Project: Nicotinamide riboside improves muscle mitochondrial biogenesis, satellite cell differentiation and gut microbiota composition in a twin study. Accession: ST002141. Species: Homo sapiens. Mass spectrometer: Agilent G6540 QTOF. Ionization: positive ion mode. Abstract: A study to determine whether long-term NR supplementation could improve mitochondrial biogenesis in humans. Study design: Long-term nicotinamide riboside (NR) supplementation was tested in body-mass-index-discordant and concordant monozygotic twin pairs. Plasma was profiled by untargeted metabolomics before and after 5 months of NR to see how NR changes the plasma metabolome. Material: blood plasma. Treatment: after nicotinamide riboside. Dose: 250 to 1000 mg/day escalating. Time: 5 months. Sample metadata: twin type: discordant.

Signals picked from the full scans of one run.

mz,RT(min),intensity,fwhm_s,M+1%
212.142,8.96,4.0e2,5,-
235.091,8.97,5.0e2,10,-
358.366,8.97,4.1e2,7,-
227.174,8.98,6.2e2,24,-
229.197,9.00,6.2e2,13,-
261.960,9.00,4.9e2,9,-
124.039,9.00,4.2e2,5,-
565.566,9.00,4.2e2,20,-
284.296,9.01,4.7e2,5,-
251.185,9.02,4.2e2,16,-
336.322,9.04,6.2e2,12,-
145.076,9.04,5.4e2,7,-
182.137,9.04,4.0e2,9,-
512.414,9.05,6.6e2,31,-
214.916,9.06,5.0e2,7,-
679.512,9.06,4.5e2,5,-
212.145,9.08,6.9e2,4,-
209.136,9.08,5.2e2,6,-
105.954,9.09,1.2e3,4,-
600.469,9.09,3.9e2,9,-
123.056,9.10,5.0e2,12,-
366.371,9.10,4.3e2,6,-
218.981,9.11,4.4e2,5,-
565.566,9.11,3.8e2,15,-
226.158,9.13,7.6e2,4,-
452.394,9.13,7.1e2,22,-
226.178,9.13,5.2e2,6,-
239.149,9.13,4.8e2,12,-
364.338,9.13,4.5e2,10,-
377.324,9.13,4.2e2,3,-
237.234,9.14,5.6e2,13,-
152.947,9.14,4.9e2,10,-
145.075,9.14,4.1e2,7,-
340.351,9.15,4.0e2,4,-
316.320,9.16,5.5e2,16,-
147.055,9.16,4.3e2,14,-
203.064,9.16,4.3e2,18,-
325.204,9.16,4.2e2,9,-
780.634,9.17,4.1e2,29,-
279.155,9.17,4.1e2,4,-
